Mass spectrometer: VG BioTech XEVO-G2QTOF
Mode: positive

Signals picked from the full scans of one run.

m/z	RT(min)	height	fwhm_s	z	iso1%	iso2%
140.991	8.74	1.4e2	3	-	-	-
91.508	8.74	1.1e2	2	-	-	-
163.039	8.74	3.4e2	1	-	-	-
141.983	8.74	2.1e2	4	-	-	-
329.240	8.74	1.2e2	3	-	-	-
449.106	8.75	2.8e2	4	-	-	-
281.245	8.75	2.2e2	4	-	-	-
102.034	8.75	1.4e2	1	-	-	-
169.978	8.75	1.3e2	4	-	-	-
114.014	8.75	1.1e2	2	-	-	-
156.990	8.75	1.9e2	1	-	-	-
335.201	8.75	1.5e2	2	-	-	-
227.200	8.75	1.4e2	3	-	-	-
449.113	8.76	1.6e2	4	1	39	-
138.052	8.76	1.2e2	2	-	-	-
415.270	8.76	1.5e2	2	-	-	-
182.963	8.76	1.2e2	2	-	-	-
91.499	8.76	1.1e2	4	-	-	-
337.215	8.76	1.1e2	2	-	-	-
284.909	8.77	1.1e2	3	-	-	-
281.249	8.77	2.8e2	3	-	-	-
213.189	8.77	1.7e2	1	-	-	-
139.991	8.78	2.3e2	5	-	-	-
355.104	8.78	1.5e2	3	-	-	-
225.191	8.78	1.3e2	2	-	-	-
171.149	8.78	1.3e2	5	-	-	-
297.247	8.79	1.9e2	3	-	-	-
94.045	8.79	1.4e2	3	-	-	-
148.060	8.79	1.5e2	4	-	-	-
355.096	8.79	1.3e2	3	-	-	-
190.956	8.80	1.3e2	1	-	-	-
353.210	8.80	1.9e2	2	-	-	-
111.518	8.80	1.5e2	1	-	-	-
523.276	8.81	1.3e2	2	-	-	-
130.053	8.81	1.1e2	6	-	-	-
158.958	8.81	1.8e2	2	-	-	-
158.964	8.82	3.1e2	2	-	-	-
147.930	8.82	2.1e2	2	-	-	-
113.013	8.82	1.3e2	2	-	-	-
223.988	8.82	2.7e2	3	-	-	-
91.506	8.85	2.1e2	4	-	-	-
156.992	8.85	1.7e2	4	-	-	-
182.963	8.85	1.5e2	3	-	-	-
188.954	8.86	1.1e2	3	-	-	-
142.126	8.86	1.1e2	5	-	-	-
140.995	8.86	1.3e2	4	-	-	-
165.983	8.87	2.0e2	4	-	-	-
190.960	8.87	1.4e2	2	-	-	-
342.306	8.87	1.1e2	2	-	-	-
251.140	8.88	1.7e2	1	-	-	-
148.057	8.88	1.2e2	5	-	-	-
90.506	8.88	3.4e2	8	-	-	-
128.948	8.88	1.2e2	2	-	-	-
111.523	8.89	3.4e2	3	-	-	-
335.197	8.89	2.7e2	6	-	-	-
130.049	8.89	2.0e2	2	-	-	-
224.160	8.90	2.4e2	5	-	-	-
186.980	8.90	2.7e2	1	-	-	-
153.132	8.91	1.1e2	2	-	-	-
142.118	8.91	1.1e2	2	-	-	-
165.982	8.91	1.4e2	2	-	-	-
381.081	8.92	1.1e2	3	-	-	-
176.092	8.92	1.8e2	1	-	-	-
149.931	8.92	1.7e2	2	-	-	-
199.172	8.92	1.4e2	4	-	-	-
279.238	8.93	1.5e2	2	-	-	-
186.985	8.93	1.5e2	1	-	-	-
158.963	8.94	2.2e2	3	-	-	-
449.109	8.94	1.8e2	2	-	-	-
190.958	8.94	1.4e2	2	-	-	-
141.982	8.94	1.6e2	2	-	-	-
165.983	8.94	1.2e2	1	-	-	-
186.982	8.94	2.3e2	3	-	-	-
91.504	8.94	2.1e2	1	-	-	-
148.060	8.95	1.6e2	6	-	-	-
156.986	8.95	1.2e2	2	-	-	-
295.228	8.95	1.2e2	1	-	-	-
182.959	8.95	1.0e2	2	-	-	-
281.242	8.95	1.4e2	2	-	-	-
449.099	8.95	1.4e2	3	-	-	-
140.996	8.96	1.6e2	7	-	-	-
176.094	8.96	1.4e2	2	-	-	-
163.040	8.96	4.1e2	6	-	-	-
281.247	8.96	2.0e2	2	-	-	-
186.955	8.96	1.4e2	2	-	-	-
102.034	8.96	1.4e2	2	-	-	-
281.255	8.96	1.5e2	5	-	-	-
156.994	8.96	1.3e2	3	-	-	-
355.101	8.96	1.2e2	2	-	-	-
224.164	8.97	2.7e2	3	-	-	-
353.211	8.97	1.8e2	2	-	-	-
223.983	8.97	1.3e2	2	-	-	-
279.231	8.98	2.9e2	3	-	-	-
147.930	8.98	1.1e2	4	-	-	-
227.199	8.98	1.8e2	4	-	-	-
149.930	8.98	1.2e2	1	-	-	-
160.098	8.98	1.8e2	1	-	-	-
158.960	8.99	2.4e2	4	-	-	-
110.020	8.99	2.2e2	3	-	-	-
224.168	8.99	3.1e2	6	-	-	-
297.242	8.99	2.1e2	1	-	-	-
153.127	8.99	1.7e2	2	-	-	-
112.516	8.99	1.2e2	2	-	-	-
223.990	9.00	1.4e2	4	-	-	-
113.016	9.00	2.1e2	5	-	-	-
223.987	9.02	1.9e2	6	-	-	-
94.044	9.02	1.2e2	2	-	-	-
112.518	9.03	2.7e2	4	-	-	-
186.978	9.03	2.6e2	4	-	-	-
142.118	9.03	2.0e2	3	-	-	-
114.014	9.03	1.1e2	2	-	-	-
149.931	9.03	1.1e2	3	-	-	-
113.020	9.04	1.0e2	2	-	-	-
158.964	9.04	2.2e2	1	-	-	-
281.245	9.05	2.2e2	1	-	-	-
160.097	9.05	1.5e2	1	-	-	-
131.532	9.05	1.5e2	2	-	-	-
478.291	9.05	1.8e2	1	-	-	-
353.209	9.05	1.1e2	2	-	-	-
224.163	9.06	3.0e2	10	-	-	-
297.247	9.06	2.4e2	4	-	-	-
176.090	9.06	2.1e2	2	-	-	-
355.108	9.06	1.7e2	3	-	-	-
297.231	9.06	1.1e2	4	-	-	-
148.061	9.07	1.9e2	2	-	-	-
281.252	9.07	1.7e2	2	-	-	-
140.999	9.07	1.3e2	1	-	-	-
449.120	9.07	1.2e2	1	-	-	-
163.039	9.07	2.7e2	7	-	-	-
158.961	9.07	2.6e2	2	-	-	-
110.019	9.07	2.2e2	2	-	-	-
284.331	9.08	1.8e2	1	-	-	-
188.961	9.08	1.6e2	3	-	-	-
113.016	9.08	3.0e2	5	-	-	-
478.298	9.08	2.9e2	3	-	-	-
188.957	9.08	1.7e2	2	-	-	-
94.046	9.08	1.3e2	3	-	-	-
225.179	9.08	1.0e2	1	-	-	-
281.247	9.09	2.1e2	3	-	-	-
449.109	9.10	1.7e2	2	-	-	-
195.993	9.10	1.1e2	5	-	-	-
251.205	9.10	1.6e2	1	-	-	-
102.034	9.10	1.3e2	8	-	-	-
158.958	9.10	1.4e2	8	-	-	-
151.035	9.10	1.1e2	4	-	-	-
140.995	9.11	1.3e2	2	-	-	-
90.499	9.11	1.1e2	1	-	-	-
141.980	9.11	2.2e2	5	-	-	-
241.213	9.11	1.7e2	2	-	-	-
131.537	9.12	1.2e2	3	-	-	-
190.957	9.12	1.8e2	2	-	-	-
520.343	9.13	3.5e2	5	-	-	-
213.181	9.13	1.1e2	2	-	-	-
113.020	9.14	1.4e2	1	-	-	-
335.196	9.14	1.4e2	2	-	-	-
449.116	9.14	1.6e2	3	-	-	-
91.503	9.14	1.6e2	5	-	-	-
132.530	9.14	1.1e2	2	-	-	-
223.992	9.15	2.7e2	1	-	-	-
182.959	9.15	1.3e2	2	-	-	-
355.098	9.15	1.6e2	2	-	-	-
153.127	9.15	1.4e2	4	-	-	-
241.218	9.15	1.2e2	4	-	-	-
227.201	9.16	1.7e2	1	-	-	-
141.983	9.17	2.1e2	3	-	-	-
147.933	9.17	1.7e2	3	-	-	-
284.916	9.17	1.3e2	5	-	-	-
174.956	9.17	1.1e2	2	-	-	-
200.201	9.18	2.4e2	4	-	-	-
140.994	9.18	2.4e2	2	-	-	-
163.040	9.20	3.7e2	5	-	-	-
156.989	9.20	2.1e2	3	-	-	-
279.233	9.20	2.3e2	4	-	-	-
381.082	9.21	1.4e2	3	-	-	-
297.242	9.21	1.2e2	5	-	-	-
163.037	9.22	3.4e2	6	-	-	-
147.930	9.22	1.2e2	5	-	-	-
171.150	9.22	1.2e2	1	-	-	-
253.215	9.22	1.1e2	1	-	-	-
113.019	9.22	1.4e2	2	-	-	-
223.990	9.22	1.9e2	3	-	-	-
182.963	9.22	1.2e2	6	-	-	-
142.124	9.23	1.6e2	6	-	-	-
158.962	9.23	2.2e2	3	-	-	-
164.043	9.23	1.0e2	1	-	-	-
91.504	9.24	1.9e2	3	-	-	-
188.959	9.24	1.3e2	3	-	-	-
186.957	9.24	1.2e2	2	-	-	-
190.956	9.24	1.2e2	6	-	-	-
112.516	9.24	2.4e2	2	-	-	-
355.103	9.24	1.8e2	1	-	-	-
478.294	9.25	2.1e2	2	-	-	-
156.992	9.25	1.5e2	3	-	-	-
311.256	9.25	1.4e2	5	-	-	-
281.244	9.26	1.8e2	3	-	-	-
94.044	9.26	1.6e2	4	-	-	-
227.198	9.26	1.1e2	1	-	-	-
141.985	9.27	2.0e2	3	-	-	-
255.232	9.27	1.6e2	3	-	-	-
142.120	9.27	1.1e2	8	-	-	-
139.990	9.27	3.1e2	2	-	-	-
353.208	9.27	1.2e2	2	-	-	-
225.166	9.27	1.1e2	2	-	-	-
148.061	9.28	1.9e2	2	-	-	-
478.306	9.28	1.6e2	2	-	-	-
478.284	9.28	1.5e2	2	-	-	-
284.917	9.28	1.2e2	1	-	-	-
171.146	9.28	1.2e2	2	-	-	-
224.164	9.28	3.5e2	12	-	-	-
449.107	9.28	2.2e2	5	-	-	-
279.230	9.28	1.5e2	2	-	-	-
143.959	9.28	1.3e2	1	-	-	-
186.981	9.29	3.3e2	3	-	-	-
91.507	9.29	1.4e2	2	-	-	-
188.957	9.29	1.1e2	4	-	-	-
141.981	9.29	1.7e2	2	-	-	-
132.530	9.30	1.3e2	2	-	-	-
182.956	9.30	1.1e2	3	-	-	-
112.518	9.30	3.2e2	2	-	-	-
148.058	9.30	1.6e2	4	-	-	-
335.195	9.30	1.3e2	2	-	-	-
114.017	9.30	1.2e2	2	-	-	-
520.339	9.31	3.9e2	1	-	-	-
186.984	9.31	2.7e2	1	-	-	-
281.247	9.31	1.5e2	4	-	-	-
102.032	9.31	1.7e2	1	-	-	-
186.981	9.32	3.0e2	3	-	-	-
311.259	9.32	1.9e2	2	-	-	-
286.911	9.32	1.1e2	2	-	-	-
182.963	9.33	1.4e2	1	-	-	-
163.038	9.33	3.8e2	3	-	-	-
163.043	9.33	2.4e2	4	-	-	-
149.932	9.33	1.5e2	1	-	-	-
295.230	9.33	1.1e2	3	-	-	-
186.957	9.33	1.0e2	3	-	-	-
158.959	9.34	2.6e2	1	-	-	-
279.235	9.34	2.2e2	3	-	-	-
326.378	9.34	2.1e2	2	-	-	-
131.534	9.34	2.2e2	7	-	-	-
112.517	9.34	2.1e2	3	-	-	-
158.963	9.34	1.9e2	6	-	-	-
131.532	9.35	1.6e2	3	-	-	-
90.500	9.35	1.6e2	3	-	-	-
509.179	9.35	1.2e2	3	-	-	-
111.522	9.37	3.9e2	4	-	-	-
110.019	9.37	2.4e2	7	-	-	-
223.990	9.37	2.3e2	4	-	-	-
142.125	9.37	1.6e2	3	-	-	-
255.236	9.37	1.5e2	4	-	-	-
190.951	9.37	1.1e2	4	-	-	-
151.035	9.38	1.6e2	4	-	-	-
141.985	9.38	1.5e2	3	-	-	-
171.150	9.38	1.3e2	5	-	-	-
101.071	9.39	1.1e2	1	-	-	-
153.137	9.39	1.1e2	2	-	-	-
153.127	9.39	1.8e2	2	-	-	-
195.992	9.40	2.0e2	6	-	-	-
156.991	9.40	1.7e2	2	-	-	-
311.256	9.40	1.6e2	2	-	-	-
148.061	9.40	1.5e2	3	-	-	-
190.959	9.40	1.5e2	2	-	-	-
381.082	9.40	1.3e2	8	-	-	-
160.983	9.40	1.2e2	4	-	-	-
176.091	9.40	1.6e2	4	-	-	-
102.034	9.40	1.3e2	1	-	-	-
186.986	9.41	1.8e2	2	-	-	-
355.106	9.41	1.3e2	1	-	-	-
297.236	9.41	1.3e2	2	-	-	-
465.251	9.41	1.0e2	1	-	-	-
91.502	9.42	2.5e2	2	-	-	-
281.242	9.42	1.7e2	4	-	-	-
158.959	9.42	1.7e2	1	-	-	-
113.017	9.42	3.9e2	4	-	-	-
142.119	9.42	1.2e2	3	-	-	-
186.980	9.43	3.5e2	6	-	-	-
279.233	9.44	3.0e2	3	-	-	-
186.954	9.44	1.1e2	2	-	-	-
131.532	9.44	1.9e2	3	-	-	-
188.958	9.44	2.1e2	3	-	-	-
158.962	9.44	1.7e2	1	-	-	-
297.238	9.45	1.6e2	4	-	-	-
113.013	9.46	1.4e2	2	-	-	-
171.144	9.46	1.0e2	3	-	-	-
186.986	9.46	1.9e2	1	-	-	-
182.982	9.46	1.4e2	1	-	-	-
102.033	9.47	1.3e2	2	-	-	-
114.015	9.47	1.3e2	1	-	-	-
355.110	9.47	1.2e2	3	-	-	-
160.097	9.47	1.1e2	2	-	-	-
156.990	9.47	1.8e2	2	-	-	-
171.148	9.47	1.2e2	2	-	-	-
213.185	9.47	1.5e2	3	-	-	-
311.254	9.47	1.2e2	3	-	-	-
163.040	9.48	3.5e2	2	-	-	-
160.094	9.48	1.4e2	3	-	-	-
335.199	9.48	1.2e2	6	-	-	-
279.231	9.49	2.1e2	2	-	-	-
131.534	9.49	2.1e2	2	-	-	-
140.997	9.49	2.1e2	3	-	-	-
190.957	9.49	1.5e2	2	-	-	-
149.926	9.49	1.2e2	3	-	-	-
195.993	9.49	1.5e2	2	-	-	-
255.239	9.49	1.5e2	2	-	-	-
140.993	9.49	1.3e2	2	-	-	-
171.154	9.49	1.1e2	2	-	-	-
94.044	9.50	2.0e2	1	-	-	-
156.986	9.50	1.2e2	3	-	-	-
281.248	9.51	1.6e2	3	-	-	-
256.237	9.51	1.0e2	7	-	-	-
112.516	9.51	1.7e2	7	-	-	-
160.098	9.51	1.3e2	1	-	-	-
142.125	9.51	1.4e2	1	-	-	-
182.964	9.52	1.3e2	6	-	-	-
151.036	9.55	1.1e2	4	-	-	-
113.013	9.56	1.6e2	3	-	-	-
158.965	9.56	1.1e2	2	-	-	-
113.020	9.56	1.3e2	1	-	-	-
283.268	9.56	1.2e2	3	-	-	-
114.019	9.56	1.2e2	1	-	-	-
223.990	9.57	2.4e2	5	-	-	-
279.235	9.57	1.9e2	4	-	-	-
142.122	9.57	1.8e2	2	-	-	-
190.961	9.58	1.8e2	2	-	-	-
94.046	9.58	1.3e2	2	-	-	-
354.408	9.58	2.4e2	2	-	-	-
355.105	9.58	1.3e2	3	-	-	-
353.213	9.58	1.2e2	2	-	-	-
449.104	9.59	2.6e2	2	-	-	-
160.095	9.59	1.2e2	2	-	-	-
147.929	9.59	1.3e2	6	-	-	-
102.036	9.60	1.0e2	3	-	-	-
148.060	9.60	1.4e2	2	-	-	-
224.174	9.60	1.2e2	3	-	-	-
186.981	9.61	3.1e2	7	-	-	-
354.414	9.61	3.5e2	3	-	-	-
113.017	9.61	3.0e2	1	-	-	-
188.960	9.61	1.4e2	2	-	-	-
186.956	9.62	1.3e2	2	-	-	-
297.238	9.62	1.2e2	3	-	-	-
130.050	9.63	2.8e2	3	-	-	-
142.121	9.63	1.6e2	2	-	-	-
279.230	9.63	1.6e2	1	-	-	-
449.123	9.63	1.1e2	2	-	-	-
355.099	9.63	1.1e2	2	-	-	-
182.965	9.64	1.2e2	2	-	-	-
140.996	9.64	1.8e2	6	-	-	-
109.521	9.65	1.2e2	3	-	-	-
284.904	9.65	1.1e2	2	-	-	-
355.102	9.66	1.5e2	2	-	-	-
223.988	9.66	2.0e2	2	-	-	-
131.534	9.67	2.1e2	2	-	-	-
148.057	9.67	1.4e2	3	-	-	-
94.044	9.67	1.2e2	6	-	-	-
160.095	9.68	1.6e2	3	-	-	-
279.230	9.68	1.3e2	3	-	-	-
224.168	9.69	2.4e2	2	-	-	-
142.124	9.69	2.2e2	4	-	-	-
156.991	9.69	2.1e2	5	-	-	-
284.912	9.69	1.4e2	4	-	-	-
151.036	9.69	1.2e2	5	-	-	-
142.120	9.69	1.2e2	5	-	-	-
449.099	9.69	1.5e2	3	-	-	-
160.985	9.69	1.0e2	3	-	-	-
112.520	9.72	3.9e2	4	-	-	-
91.502	9.72	3.2e2	4	-	-	-
139.985	9.72	3.1e2	2	-	-	-
110.020	9.72	2.5e2	3	-	-	-
148.062	9.72	1.1e2	3	-	-	-
113.019	9.72	1.4e2	3	-	-	-
176.091	9.73	1.5e2	3	-	-	-
158.118	9.73	1.1e2	2	-	-	-
279.240	9.73	1.1e2	1	-	-	-
91.506	9.73	1.4e2	5	-	-	-
648.209	9.74	1.1e2	2	-	-	-
140.994	9.74	1.9e2	4	-	-	-
153.126	9.74	1.6e2	2	-	-	-
112.517	9.75	2.4e2	2	-	-	-
158.961	9.75	1.9e2	11	-	-	-
281.247	9.75	3.0e2	1	-	-	-
188.956	9.75	2.2e2	7	-	-	-
186.977	9.75	1.6e2	1	-	-	-
171.148	9.75	1.1e2	1	-	-	-
277.184	9.75	1.4e2	2	-	-	-
147.930	9.75	1.3e2	7	-	-	-
132.530	9.75	1.0e2	5	-	-	-
130.049	9.77	2.7e2	2	-	-	-
182.960	9.77	1.6e2	1	-	-	-
355.105	9.77	1.1e2	3	-	-	-
454.280	9.77	1.4e2	2	-	-	-
165.983	9.77	1.1e2	1	-	-	-
454.296	9.78	2.0e2	5	-	-	-
148.060	9.78	1.8e2	2	-	-	-
255.232	9.79	2.9e2	11	-	-	-
281.240	9.79	1.8e2	2	-	-	-
142.122	9.79	1.7e2	1	-	-	-
153.125	9.79	1.3e2	2	-	-	-
161.099	9.79	1.2e2	3	-	-	-
449.106	9.80	2.6e2	4	-	-	-
224.168	9.80	2.5e2	2	-	-	-
141.982	9.80	2.3e2	1	-	-	-
